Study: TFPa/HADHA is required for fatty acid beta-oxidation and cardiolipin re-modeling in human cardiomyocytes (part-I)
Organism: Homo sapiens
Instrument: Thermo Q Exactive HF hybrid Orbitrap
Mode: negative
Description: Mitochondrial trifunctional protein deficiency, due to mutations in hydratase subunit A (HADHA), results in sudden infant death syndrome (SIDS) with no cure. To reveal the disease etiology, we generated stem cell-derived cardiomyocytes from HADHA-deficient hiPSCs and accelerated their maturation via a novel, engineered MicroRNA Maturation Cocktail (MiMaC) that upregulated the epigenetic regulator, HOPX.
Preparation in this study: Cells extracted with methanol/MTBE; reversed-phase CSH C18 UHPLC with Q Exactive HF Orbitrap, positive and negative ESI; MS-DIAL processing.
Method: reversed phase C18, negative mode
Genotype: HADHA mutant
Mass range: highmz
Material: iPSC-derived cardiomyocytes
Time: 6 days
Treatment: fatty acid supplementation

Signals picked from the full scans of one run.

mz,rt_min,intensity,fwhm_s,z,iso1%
1843.4185,6.54,2.6e4,3,1,130
1848.3727,6.54,2.2e4,4,-,-
1606.2670,6.54,2.0e4,3,1,90
1546.2612,6.54,1.9e4,6,-,-
1409.9870,6.54,1.8e4,3,1,81
1341.9637,6.54,1.6e4,3,1,104
1373.1507,6.54,1.6e4,2,1,62
1811.3987,6.54,1.5e4,4,1,84
1834.3589,6.54,4.3e4,4,1,112
1678.3661,6.54,4.1e4,3,-,-
1829.3381,6.54,2.4e4,5,-,-
1516.2263,6.55,1.0e5,5,-,-
1738.3415,6.55,7.3e4,4,1,91
1355.8775,6.55,6.3e4,5,1,89
1539.2631,6.55,5.4e4,4,1,105
1491.2032,6.55,4.1e4,4,1,78
1706.3547,6.55,4.0e4,4,1,129
1319.1352,6.55,3.8e4,4,1,64
1820.3386,6.55,3.3e4,5,1,102
1415.8993,6.55,3.2e4,5,1,82
1554.2793,6.55,3.1e4,4,1,58
1685.8651,6.55,3.0e4,3,-,-
1842.3559,6.55,2.9e4,4,-,-
1699.3639,6.55,2.3e4,5,-,-
1849.3810,6.55,1.9e4,4,1,86
1719.8555,6.55,1.6e4,4,1,56
1715.8367,6.55,1.7e4,4,-,-
1624.3480,6.56,3.5e4,3,1,118
1674.8433,6.56,2.0e4,4,2,137
1730.4019,6.56,1.7e4,3,-,-
1674.3625,6.56,8.0e4,4,-,-
1671.8576,6.56,3.0e4,3,1,112
1678.8670,6.56,2.9e4,3,-,-
1553.2745,6.56,2.7e4,4,-,-
1684.8718,6.56,2.2e4,4,-,-
1686.8615,6.56,2.1e4,4,-,-
1786.3539,6.56,1.8e4,5,-,-
1670.8551,6.56,1.6e4,3,-,-
1828.3375,6.56,2.8e4,5,-,-
1679.3664,6.56,2.3e4,3,-,-
1658.8530,6.56,2.2e4,3,-,-
1677.3681,6.56,2.2e4,3,2,171
1810.3890,6.56,1.9e4,3,-,-
1706.8524,6.56,1.9e4,3,1,80
1664.8572,6.57,3.6e4,3,2,154
1401.1123,6.58,4.2e4,2,1,92
1756.3456,6.58,4.1e4,6,1,54
1513.2492,6.58,4.1e4,4,1,95
1598.3349,6.58,2.9e4,3,-,-
1473.1560,6.58,2.4e4,3,1,88
1803.3232,6.58,2.3e4,5,-,-
1527.2586,6.58,2.3e4,3,1,86
1651.8469,6.58,1.9e4,2,2,144
1647.8323,6.58,1.8e4,4,2,289
1321.1423,6.58,1.6e4,4,-,-
1714.8433,6.58,1.6e4,4,-,-
1253.8985,6.58,1.6e4,5,1,61
1712.3281,6.58,5.0e4,4,1,99
1809.3484,6.58,4.0e4,4,-,-
1649.2445,6.58,3.2e4,7,-,-
1822.3564,6.58,2.9e4,5,1,80
1659.8455,6.58,2.6e4,3,1,109
1307.1328,6.58,2.2e4,2,1,81
1703.3730,6.58,1.9e4,2,-,-
1710.3538,6.58,1.8e4,5,-,-
1690.3520,6.59,3.6e4,5,-,-
1732.3160,6.59,1.8e4,4,-,-
1618.3242,6.59,1.2e5,3,1,115
1333.1506,6.59,6.3e4,2,1,95
1599.3352,6.59,3.6e4,3,1,43
1795.3359,6.59,3.0e4,5,-,-
1681.3415,6.59,2.9e4,4,-,-
1683.3323,6.59,2.5e4,5,-,-
1749.3336,6.59,1.9e4,4,-,-
1747.3164,6.59,1.9e4,4,-,-
1639.3244,6.59,1.8e4,4,-,-
1760.3299,6.59,1.8e4,3,1,78
1837.3494,6.59,1.7e4,6,-,-
1797.3395,6.59,1.6e4,3,-,-
1774.3369,6.59,1.6e4,5,1,94
1650.2557,6.60,3.9e4,7,1,65
1794.3292,6.60,2.7e4,5,-,-
1811.3141,6.60,2.1e4,3,1,87
1612.2791,6.60,1.6e4,1,-,-
1801.3039,6.60,1.6e4,3,1,136
1716.3271,6.60,6.0e4,3,1,85
1700.3296,6.60,5.8e4,3,1,107
1638.3142,6.60,3.9e4,5,-,-
1730.3092,6.60,3.6e4,4,1,69
1808.3459,6.60,3.6e4,4,-,-
1594.2734,6.60,3.4e4,6,1,66
1746.3198,6.60,3.0e4,6,-,-
1810.3442,6.60,2.7e4,4,-,-
1796.3396,6.60,2.6e4,4,-,-
1782.3370,6.60,2.4e4,5,1,116
1682.3368,6.60,2.3e4,5,-,-
1824.3430,6.60,2.1e4,5,1,98
1798.3156,6.60,1.9e4,2,-,-
1675.3392,6.60,1.8e4,1,-,-
1758.3187,6.60,1.6e4,3,1,89
1790.3361,6.60,1.6e4,4,1,72
1762.3397,6.60,1.5e4,4,1,106
1608.2951,6.61,4.5e4,3,-,-
1690.3175,6.61,2.8e4,1,1,85
1692.2887,6.61,2.6e4,2,-,-
1703.2925,6.61,2.4e4,4,1,82
1748.3244,6.61,2.2e4,4,-,-
1657.3029,6.61,2.1e4,2,-,-
1694.2553,6.61,1.7e4,1,-,-
1628.2193,6.61,1.5e4,2,1,90
1800.3153,6.61,1.7e4,3,-,-
1600.2026,6.61,1.6e4,2,-,-
1626.2217,6.62,3.0e4,3,1,80
1693.2730,6.62,2.3e4,2,1,98
1665.3111,6.62,1.9e4,2,-,-
1436.2050,6.62,1.9e4,2,1,88
1799.3233,6.62,1.8e4,4,-,-
1556.2874,6.62,1.7e4,2,-,-
1568.1589,6.76,1.5e4,3,-,-
1587.2788,6.77,1.6e4,4,1,75
1546.1791,6.77,1.7e4,3,1,98
1634.1264,6.78,1.9e4,4,1,93
1576.1672,6.78,1.2e5,3,1,100
1606.2589,6.78,1.6e4,3,1,117
1677.2847,6.79,2.6e4,3,-,-
1636.1235,6.79,1.9e4,4,-,-
1662.1572,6.80,2.9e4,4,1,63
1427.1300,6.80,2.5e4,4,-,-
1425.9138,6.80,2.3e4,4,-,-
1596.2876,6.80,9.7e4,3,1,53
1609.2827,6.80,1.5e4,5,-,-
1582.2541,6.80,2.3e4,4,-,-
1653.1422,6.80,2.2e4,2,1,42
1363.8841,6.81,1.2e5,4,1,82
1569.2732,6.81,4.2e4,3,1,90
1409.8898,6.81,2.7e4,4,1,81
1678.2864,6.81,2.6e4,3,-,-
1598.2987,6.81,1.9e4,3,1,28
1734.1539,6.81,1.7e4,4,1,104
1728.1210,6.81,1.7e4,4,1,90
1682.1320,6.81,1.7e4,4,1,108
1595.2822,6.81,1.1e5,3,-,-
1666.1746,6.81,7.3e4,4,1,106
1642.1312,6.81,7.2e4,4,1,99
1580.1995,6.81,6.9e4,3,1,100
1423.9097,6.81,5.8e4,4,1,93
1602.1807,6.81,4.9e4,4,1,101
1672.2711,6.81,4.8e4,4,1,105
1660.1581,6.81,4.2e4,3,1,114
1624.1575,6.81,2.9e4,4,1,83
1583.2770,6.81,2.9e4,3,-,-
1428.1328,6.81,2.4e4,4,1,67
1289.8782,6.81,2.3e4,4,1,86
1652.1511,6.81,2.2e4,4,-,-
1706.1640,6.81,2.1e4,4,1,117
1649.2514,6.81,2.0e4,4,1,102
1742.1626,6.81,2.0e4,3,1,103
1611.1876,6.81,1.8e4,4,1,53
1426.8866,6.81,1.7e4,4,1,69
1568.2677,6.81,1.6e4,3,-,-
1349.9057,6.81,1.6e4,4,1,80
1748.1757,6.81,1.6e4,4,1,98
1637.1232,6.81,1.5e4,4,-,-
1377.1736,6.81,1.9e4,3,1,24
1374.1657,6.82,1.2e5,3,1,99
1400.1797,6.82,2.9e4,3,1,97
1604.1899,6.83,2.9e4,4,1,55
1647.2674,6.83,2.7e4,3,-,-
1220.1361,6.83,1.9e4,4,-,-
1610.1851,6.83,1.7e4,4,-,-
1481.9056,6.83,2.9e4,4,-,-
1217.1363,6.83,2.4e4,3,-,-
1626.1722,6.83,2.1e4,4,1,71
1453.8735,6.83,1.9e4,4,1,39
1385.8806,6.84,1.0e5,4,1,37
1466.8831,6.84,1.0e5,4,-,-
1406.8607,6.84,6.9e4,4,1,49
1218.1366,6.84,2.7e4,3,1,97
1646.2575,6.84,2.5e4,3,-,-
1378.8512,6.84,2.1e4,4,1,36
1483.8722,6.84,1.9e4,3,-,-
1468.8890,6.84,1.9e4,4,-,-
1648.2599,6.84,1.9e4,3,-,-
1488.8658,6.84,2.0e4,3,1,59
1405.8576,6.85,8.5e4,4,-,-
1479.8965,6.85,7.4e4,4,1,82
1359.8500,6.85,4.3e4,4,1,77
1442.8476,6.85,2.1e4,4,1,72
1465.8794,6.85,1.2e5,4,-,-
1451.8635,6.85,4.4e4,4,1,82
1482.8724,6.85,2.9e4,3,-,-
1422.8679,6.85,2.4e4,4,-,-
1431.8034,6.85,1.9e4,3,1,87
1455.8525,6.85,6.1e4,3,1,80
1467.8866,6.85,4.8e4,4,-,-
1395.8276,6.85,4.4e4,4,1,78
1501.8799,6.85,3.1e4,3,1,78
1487.8624,6.85,2.4e4,4,-,-
1441.8445,6.86,2.7e4,3,-,-
1216.7943,7.04,2.8e4,4,1,58
1264.3020,7.04,8.2e4,3,1,120
1237.2833,7.04,6.0e4,3,1,120
1276.8172,7.04,3.9e4,4,1,77
1262.8002,7.04,2.7e4,4,1,73
1239.2824,7.05,9.7e4,3,1,79
1251.3102,7.05,3.1e4,3,-,-
1247.3121,7.06,4.9e4,3,1,117
1221.1565,7.06,4.3e4,4,1,79
1252.3098,7.06,1.8e4,3,1,48
1220.1527,7.07,4.9e4,4,-,-
1349.1840,7.07,5.5e4,3,1,89
1515.1959,7.08,2.9e4,4,1,54
1536.1736,7.09,3.2e4,4,1,87
1514.1926,7.09,3.1e4,4,-,-
1572.2891,7.21,1.8e4,3,-,-
1715.4165,7.21,2.1e4,3,1,57
1571.2862,7.22,1.8e4,3,-,-
1714.4030,7.22,2.0e4,3,-,-
1597.3009,7.22,6.4e4,3,1,109
1267.1498,7.22,5.3e4,3,-,-
1838.3986,7.22,2.8e4,3,-,-
1573.2978,7.22,2.3e4,3,1,73
1348.1506,7.23,1.9e4,3,1,89
1795.3746,7.23,1.8e4,4,-,-
1776.3691,7.23,1.6e4,4,-,-
1266.1464,7.23,5.9e4,3,-,-
1759.3892,7.23,2.9e4,3,1,57
1751.3448,7.23,1.9e4,4,-,-
1742.3751,7.23,2.4e4,3,1,110
1665.3629,7.24,8.3e4,4,1,81
1710.3877,7.24,2.0e4,3,-,-
1756.3902,7.24,8.3e4,3,1,117
1770.4116,7.24,5.3e4,4,1,108
1839.3996,7.24,3.2e4,3,1,67
1746.3662,7.24,2.9e4,4,1,103
1268.1534,7.24,2.2e4,3,1,30
1543.2960,7.24,1.9e4,3,1,96
1855.3884,7.24,1.8e4,3,1,86
1830.3623,7.24,1.7e4,4,-,-
1628.3790,7.24,1.7e4,3,-,-
1824.3747,7.24,2.1e4,3,1,112
1664.3576,7.24,7.6e4,4,-,-
1677.3940,7.24,3.4e4,3,-,-
1750.3454,7.24,2.7e4,4,-,-
1711.3888,7.24,2.6e4,3,1,78
1832.3602,7.24,1.8e4,4,1,74
1792.3967,7.24,1.6e4,4,-,-
1629.3821,7.25,1.7e4,3,-,-
1724.3162,7.25,1.5e4,4,-,-
1831.3479,7.25,1.6e4,4,-,-
1365.8997,7.46,2.0e4,5,1,79
1330.2145,7.47,1.0e5,4,1,101
1294.2381,7.47,6.0e4,3,1,97
1354.2591,7.47,2.2e4,3,1,110
1268.2228,7.49,3.0e4,3,1,95
1341.3205,7.49,9.2e4,3,1,67
1338.3207,7.49,9.1e4,3,1,122
1313.3011,7.49,8.9e4,3,1,85
1321.3309,7.49,6.4e4,3,1,121
1311.3020,7.49,5.7e4,3,1,115
1304.1990,7.49,5.4e4,3,1,95
1344.3181,7.49,1.8e4,3,-,-
1340.3205,7.50,1.2e5,3,-,-
1343.3191,7.50,3.5e4,3,-,-
1390.8910,7.59,1.9e4,5,-,-
1367.9060,7.60,5.9e4,5,1,78
1389.8877,7.60,2.2e4,5,-,-
1417.9149,7.66,1.9e4,6,1,52
1393.9209,7.68,7.0e4,8,1,96
1415.9031,7.68,2.9e4,8,-,-
1416.9071,7.69,2.7e4,8,-,-
1470.9542,7.75,7.6e4,7,1,47
1491.9342,7.75,3.2e4,5,-,-
1493.9416,7.75,1.5e4,4,1,38
1492.9372,7.76,2.8e4,5,-,-
1448.9633,7.82,7.9e4,4,1,28
1550.9445,7.83,2.6e4,4,-,-
1407.9384,7.88,2.3e4,5,1,78
1343.9060,7.88,2.8e4,5,1,80
1392.3166,7.91,1.7e4,3,-,-
1412.3412,7.91,1.0e5,3,-,-
1416.3397,7.91,8.2e4,3,1,59
1385.3212,7.91,6.3e4,4,1,131
1390.3184,7.91,5.3e4,4,-,-
1397.3499,7.91,5.1e4,3,-,-
1395.3509,7.91,3.5e4,4,-,-
1399.3480,7.91,2.8e4,4,1,57
1415.3406,7.92,1.2e5,4,-,-
1387.3204,7.92,1.2e5,4,1,87
1396.3510,7.92,4.4e4,3,-,-
1391.3176,7.92,3.1e4,4,-,-
1418.3381,7.92,2.6e4,4,1,46
1398.3491,7.93,4.1e4,3,-,-
1433.9571,7.96,3.6e4,4,-,-
1435.9629,7.96,1.8e4,4,-,-
1575.9430,7.96,1.5e4,2,-,-
1442.9215,7.97,5.0e4,6,-,-
1517.9508,7.97,4.2e4,6,1,93
1434.9597,7.97,3.4e4,4,-,-
1525.8902,7.98,3.8e4,4,1,94
1261.3264,7.99,2.2e4,4,-,-
1477.8760,7.99,9.1e4,4,-,-
1262.3264,7.99,3.0e4,4,1,96
1543.9559,7.99,2.8e4,5,1,91
1521.8858,7.99,2.7e4,3,-,-
1583.9362,7.99,2.5e4,3,-,-
1533.8338,7.99,2.3e4,4,1,86
1276.3425,7.99,2.0e4,3,1,90
1395.7305,7.99,1.8e4,2,-,-
1603.9123,7.99,1.7e4,3,-,-
1516.8985,7.99,1.5e4,3,-,-
1489.9151,8.00,1.7e4,5,1,94
1434.8861,8.01,1.6e4,4,-,-
1439.8983,8.02,7.4e4,4,1,84
1478.8721,8.02,4.7e4,4,1,57
1557.8729,8.02,3.4e4,4,1,104
1433.8822,8.02,2.1e4,3,-,-
1581.9281,8.02,5.8e4,4,1,83
1485.9059,8.02,5.7e4,5,1,82
1480.9060,8.02,4.8e4,5,1,87
1567.9062,8.02,3.3e4,4,1,101
1400.9491,8.02,2.9e4,5,1,51
1397.1394,8.02,2.1e4,4,-,-
1679.9643,8.02,1.7e4,2,-,-
1639.8890,8.02,1.5e4,5,1,77
1649.9156,8.02,1.5e4,4,1,103
1577.9345,8.03,5.0e4,4,-,-
1560.8515,8.03,4.6e4,5,-,-
1636.8882,8.03,2.1e4,3,1,77
1666.9132,8.03,1.6e4,2,-,-
1660.9276,8.03,1.8e4,2,-,-
1535.9247,8.03,1.7e4,5,-,-
1644.9406,8.04,1.5e4,3,-,-
1559.8567,8.04,4.3e4,5,-,-
1691.9046,8.04,2.0e4,2,1,141
1496.8745,8.04,2.0e4,3,-,-
1536.9262,8.04,1.6e4,2,-,-
1583.8914,8.05,1.1e5,2,1,61
1569.9527,8.05,1.1e5,4,1,71
1551.9064,8.05,1.0e5,4,1,90
1578.9293,8.05,1.0e5,5,1,68
1541.9038,8.05,9.7e4,3,-,-
1595.9337,8.05,9.2e4,2,-,-
1549.9254,8.05,6.1e4,3,-,-
1483.9212,8.05,5.9e4,2,1,68
1588.8997,8.05,5.9e4,4,-,-
1428.9634,8.05,5.8e4,4,-,-
1515.9299,8.05,5.7e4,4,1,81
1524.8804,8.05,5.4e4,4,-,-
1423.7910,8.05,5.4e4,2,-,-
1545.8717,8.05,4.7e4,2,1,58
1675.9230,8.05,4.6e4,2,1,115
1561.8601,8.05,4.4e4,5,-,-
1630.9224,8.05,4.3e4,2,-,-
1670.9100,8.05,4.0e4,1,-,-
1625.9016,8.05,3.9e4,3,1,85
1462.9098,8.05,3.9e4,3,-,-
1651.9434,8.05,3.9e4,3,1,120
1562.9389,8.05,3.6e4,3,-,-
1661.9115,8.05,3.1e4,3,-,-
1615.8966,8.05,3.0e4,3,-,-
1633.9055,8.05,3.0e4,3,1,87
1689.9332,8.05,2.9e4,2,1,131
1597.9329,8.05,2.9e4,3,1,81
1444.4339,8.05,2.8e4,2,-,-
1563.8661,8.05,2.7e4,4,-,-
1663.9116,8.05,2.6e4,2,-,-
1280.0003,8.05,2.3e4,1,-,-
1642.8719,8.05,2.1e4,2,-,-
1423.7471,8.05,9.2e4,3,-,-
1623.9044,8.05,4.4e4,4,-,-
1572.9187,8.05,4.3e4,2,-,-
1657.9462,8.05,3.9e4,1,1,68
1557.9389,8.05,3.6e4,2,1,83
1379.8978,8.05,1.6e4,3,-,-
1538.8916,8.06,4.6e4,2,1,81
1444.7243,8.06,4.0e4,2,-,-
1433.9413,8.06,2.7e4,2,-,-
1534.9088,8.06,2.6e4,3,-,-
1594.9247,8.06,1.1e5,4,-,-
1424.1638,8.06,8.4e4,4,-,-
1441.9234,8.06,7.8e4,4,1,67
1422.2160,8.06,7.1e4,4,-,-
1501.9930,8.06,6.7e4,3,1,24
1542.9092,8.06,5.6e4,3,-,-
1571.9486,8.06,5.4e4,3,-,-
1669.9045,8.06,3.7e4,2,-,-
1589.9039,8.06,3.7e4,3,-,-
1422.2740,8.06,3.1e4,3,-,-
1662.9048,8.06,2.3e4,4,-,-
1421.6818,8.07,7.7e4,4,-,-
1466.4349,8.07,4.6e4,2,-,-
1604.9348,8.07,4.4e4,4,-,-
1596.9339,8.07,3.4e4,2,-,-
1543.8583,8.07,2.8e4,3,1,136
1358.6328,8.07,2.2e4,2,-,-
1616.9014,8.07,1.5e4,3,-,-
1442.4261,8.07,5.8e4,3,2,89
1537.8901,8.07,5.0e4,3,-,-
1561.8461,8.08,2.2e4,1,-,-
